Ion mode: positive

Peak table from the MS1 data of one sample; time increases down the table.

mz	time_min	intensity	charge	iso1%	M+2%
637.638	15.23	1.4e1	-	-	-
112.961	15.23	1.4e1	-	-	-
138.977	15.24	5.0e1	-	-	-
560.513	15.24	4.7e1	-	-	-
369.297	15.24	4.6e1	-	-	-
624.639	15.24	3.9e1	-	-	-
547.502	15.24	3.6e1	-	-	-
146.980	15.24	3.6e1	-	-	-
581.587	15.24	3.5e1	-	-	-
422.359	15.24	1.5e1	-	-	-
476.426	15.24	1.4e1	-	-	-
534.505	15.25	6.6e1	-	-	-
618.594	15.25	5.4e1	-	-	-
468.459	15.25	3.6e1	-	-	-
470.465	15.25	3.4e1	-	-	-
690.692	15.25	2.4e1	-	-	-
702.666	15.25	2.3e1	-	-	-
156.993	15.25	2.0e1	-	-	-
499.503	15.25	1.9e1	-	-	-
149.934	15.25	1.5e1	-	-	-
494.464	15.26	6.0e1	-	-	-
154.975	15.26	3.8e1	-	-	-
650.651	15.26	3.5e1	-	-	-
511.500	15.26	3.3e1	-	-	-
453.791	15.26	3.2e1	-	-	-
544.488	15.26	3.0e1	-	-	-
621.619	15.26	2.7e1	-	-	-
513.527	15.26	2.5e1	-	-	-
514.535	15.26	2.1e1	-	-	-
124.964	15.26	1.4e1	-	-	-
530.479	15.26	3.1e1	-	-	-
163.992	15.26	2.0e1	-	-	-
656.614	15.26	2.0e1	-	-	-
125.969	15.26	1.9e1	-	-	-
481.458	15.26	1.7e1	-	-	-
452.420	15.26	1.6e1	-	-	-
145.958	15.27	6.9e1	-	-	-
165.992	15.27	6.2e1	-	-	-
447.252	15.27	5.3e1	-	-	-
582.580	15.27	4.8e1	-	-	-
539.536	15.27	3.6e1	-	-	-
454.441	15.27	2.3e1	-	-	-
673.647	15.27	2.2e1	-	-	-
506.472	15.28	5.5e1	-	-	-
602.561	15.28	4.5e1	-	-	-
589.547	15.28	2.8e1	-	-	-
313.903	15.28	2.7e1	-	-	-
597.612	15.28	2.6e1	-	-	-
527.542	15.28	2.4e1	-	-	-
533.482	15.28	2.2e1	-	-	-
545.490	15.28	1.8e1	-	-	-
101.963	15.28	1.5e1	-	-	-
142.957	15.28	1.3e1	-	-	-
507.271	15.29	6.5e1	-	-	-
496.486	15.29	6.5e1	-	-	-
600.553	15.29	4.2e1	-	-	-
662.652	15.29	3.6e1	-	-	-
563.534	15.29	3.4e1	-	-	-
313.909	15.29	2.5e1	-	-	-
178.995	15.29	1.9e1	-	-	-
646.622	15.30	5.3e1	-	-	-
618.601	15.30	5.2e1	-	-	-
101.508	15.30	5.0e1	-	-	-
586.533	15.30	4.4e1	-	-	-
539.185	15.30	4.1e1	-	-	-
630.590	15.30	3.7e1	-	-	-
509.488	15.30	3.4e1	-	-	-
494.812	15.30	2.9e1	-	-	-
666.667	15.30	2.8e1	-	-	-
631.609	15.30	2.4e1	-	-	-
521.487	15.30	2.4e1	-	-	-
690.678	15.30	2.1e1	-	-	-
487.372	15.30	1.4e1	-	-	-
593.278	15.31	5.0e1	-	-	-
577.551	15.31	3.7e1	-	-	-
559.132	15.31	2.5e1	-	-	-
183.961	15.31	2.4e1	-	-	-
140.959	15.31	2.4e1	-	-	-
687.646	15.31	1.8e1	-	-	-
704.695	15.31	1.7e1	-	-	-
680.690	15.31	1.7e1	-	-	-
601.542	15.31	1.6e1	-	-	-
493.460	15.31	1.4e1	-	-	-
594.593	15.31	6.5e1	-	-	-
532.492	15.31	5.1e1	-	-	-
551.536	15.31	5.1e1	-	-	-
498.505	15.31	4.4e1	-	-	-
621.605	15.31	3.9e1	-	-	-
518.468	15.31	3.8e1	-	-	-
629.591	15.31	2.1e1	-	-	-
481.448	15.31	1.4e1	-	-	-
613.557	15.31	1.4e1	-	-	-
540.539	15.32	6.4e1	1	50	-
482.473	15.32	4.3e1	-	-	-
146.984	15.32	3.2e1	-	-	-
617.586	15.32	2.6e1	-	-	-
553.551	15.33	5.1e1	-	-	-
539.197	15.33	3.7e1	-	-	-
672.639	15.33	3.2e1	-	-	-
156.988	15.33	2.2e1	-	-	-
643.601	15.33	2.1e1	-	-	-
472.496	15.33	1.5e1	-	-	-
272.887	15.33	1.3e1	-	-	-
604.574	15.34	6.4e1	-	-	-
610.619	15.34	5.1e1	-	-	-
114.017	15.34	3.1e1	-	-	-
689.674	15.34	1.6e1	-	-	-
606.596	15.35	5.8e1	-	-	-
596.611	15.35	5.6e1	-	-	-
616.584	15.35	5.5e1	-	-	-
427.296	15.35	4.6e1	-	-	-
579.573	15.35	4.4e1	-	-	-
650.660	15.35	4.1e1	-	-	-
638.650	15.35	3.6e1	-	-	-
567.564	15.35	3.4e1	-	-	-
595.600	15.35	3.2e1	-	-	-
241.882	15.35	3.0e1	-	-	-
672.650	15.35	2.9e1	-	-	-
284.910	15.35	2.4e1	-	-	-
492.457	15.36	3.8e1	-	-	-
572.524	15.36	3.7e1	-	-	-
183.964	15.36	2.7e1	-	-	-
700.657	15.36	2.3e1	-	-	-
464.426	15.36	1.6e1	-	-	-
540.549	15.36	6.8e1	-	-	-
560.513	15.36	6.5e1	-	-	-
484.481	15.36	4.3e1	-	-	-
609.616	15.36	3.5e1	-	-	-
101.011	15.36	3.3e1	-	-	-
688.684	15.36	3.1e1	-	-	-
676.662	15.36	3.0e1	-	-	-
533.497	15.36	2.8e1	-	-	-
678.672	15.36	1.7e1	-	-	-
469.446	15.36	1.3e1	-	-	-
542.557	15.37	2.9e1	-	-	-
483.480	15.37	1.8e1	-	-	-
507.264	15.38	7.0e1	-	-	-
142.991	15.38	4.8e1	-	-	-
624.651	15.38	3.8e1	-	-	-
670.637	15.38	3.5e1	-	-	-
513.529	15.38	3.0e1	-	-	-
313.267	15.38	2.5e1	-	-	-
110.519	15.38	2.2e1	-	-	-
601.555	15.38	2.2e1	-	-	-
433.239	15.38	1.3e1	-	-	-
274.905	15.38	1.3e1	-	-	-
606.583	15.39	7.0e1	-	-	-
658.617	15.39	2.9e1	-	-	-
678.694	15.39	2.8e1	-	-	-
547.517	15.39	2.4e1	-	-	-
136.025	15.39	1.8e1	-	-	-
657.617	15.39	1.7e1	-	-	-
443.332	15.39	1.4e1	-	-	-
565.548	15.40	4.2e1	-	-	-
561.526	15.40	3.5e1	-	-	-
521.490	15.40	3.5e1	-	-	-
638.659	15.40	3.2e1	-	-	-
575.521	15.40	3.0e1	-	-	-
422.355	15.40	1.9e1	-	-	-
667.698	15.40	1.5e1	-	-	-
110.966	15.40	1.5e1	-	-	-
588.543	15.41	6.0e1	-	-	-
527.531	15.41	3.8e1	-	-	-
611.627	15.41	2.2e1	-	-	-
514.533	15.41	2.2e1	-	-	-
506.253	15.42	4.4e1	-	-	-
146.984	15.42	3.7e1	-	-	-
125.969	15.42	1.5e1	-	-	-
529.246	15.42	1.5e1	-	-	-
142.988	15.42	4.7e1	-	-	-
539.197	15.42	2.9e1	-	-	-
103.959	15.42	2.2e1	-	-	-
661.639	15.42	2.1e1	-	-	-
671.623	15.42	1.6e1	-	-	-
537.521	15.43	4.9e1	-	-	-
600.544	15.43	4.2e1	-	-	-
549.523	15.43	4.2e1	-	-	-
581.581	15.43	3.8e1	-	-	-
595.590	15.43	3.0e1	-	-	-
183.966	15.43	2.8e1	-	-	-
512.516	15.44	6.3e1	-	-	-
636.632	15.44	6.2e1	-	-	-
145.955	15.44	5.6e1	-	-	-
553.554	15.44	4.7e1	-	-	-
241.886	15.44	3.2e1	-	-	-
612.632	15.44	3.0e1	-	-	-
678.676	15.44	2.6e1	-	-	-
530.462	15.44	2.6e1	-	-	-
688.658	15.44	2.5e1	-	-	-
583.585	15.44	2.5e1	-	-	-
686.650	15.44	2.3e1	-	-	-
573.529	15.44	2.0e1	-	-	-
457.343	15.44	1.4e1	-	-	-
542.457	15.44	1.4e1	-	-	-
471.466	15.44	1.3e1	-	-	-
479.445	15.44	1.2e1	-	-	-
494.469	15.45	6.0e1	-	-	-
498.510	15.45	5.6e1	-	-	-
579.562	15.45	4.3e1	-	-	-
541.547	15.45	3.7e1	-	-	-
